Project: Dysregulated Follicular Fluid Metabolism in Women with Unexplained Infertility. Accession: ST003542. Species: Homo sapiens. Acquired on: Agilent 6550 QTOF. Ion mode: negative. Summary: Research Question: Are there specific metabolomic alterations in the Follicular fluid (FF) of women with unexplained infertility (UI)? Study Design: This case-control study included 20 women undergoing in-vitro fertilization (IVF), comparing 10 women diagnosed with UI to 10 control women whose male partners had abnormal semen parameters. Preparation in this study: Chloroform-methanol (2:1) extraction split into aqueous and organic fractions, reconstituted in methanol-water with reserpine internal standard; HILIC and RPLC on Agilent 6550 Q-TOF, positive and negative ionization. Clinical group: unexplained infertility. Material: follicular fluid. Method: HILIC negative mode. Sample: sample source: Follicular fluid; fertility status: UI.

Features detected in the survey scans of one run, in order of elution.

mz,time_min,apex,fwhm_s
597.2676,5.68,2.2e3,10
447.1447,5.68,1.8e3,10
493.1489,5.72,2.3e3,18
483.1221,5.72,2.2e3,23
102.9544,5.72,2.2e3,10
225.0375,5.72,1.7e3,13
434.0842,5.72,1.3e3,14
724.1883,5.72,1.3e3,20
485.1239,5.72,1.2e3,17
435.0871,5.74,4.8e3,16
222.0946,5.74,3.4e3,10
391.1174,5.74,2.4e3,17
135.0432,5.74,1.2e3,10
581.2742,5.74,1.2e3,10
349.0891,5.78,2.3e3,16
131.0323,5.78,1.9e3,138
729.4270,5.78,1.7e3,10
639.1856,5.78,1.6e3,10
293.0447,5.78,1.5e3,14
276.0734,5.78,1.5e3,18
517.1530,5.78,1.4e3,14
185.0088,5.78,1.2e3,10
186.0425,5.78,1.1e3,14
465.1926,5.78,1.1e3,13
571.2465,5.78,1.0e3,13
341.1037,5.84,3.9e3,22
429.1550,5.84,3.8e3,16
477.1531,5.84,2.0e3,13
517.3124,5.84,2.0e3,21
337.1055,5.84,1.7e3,16
383.1500,5.84,1.6e3,14
545.3442,5.84,1.4e3,16
325.1088,5.84,1.3e3,10
371.1130,5.84,1.3e3,16
509.1355,5.84,1.3e3,14
421.1262,5.89,4.5e3,19
473.1593,5.89,3.4e3,14
467.1271,5.89,3.1e3,13
337.0515,5.89,3.1e3,14
193.0484,5.89,3.0e3,23
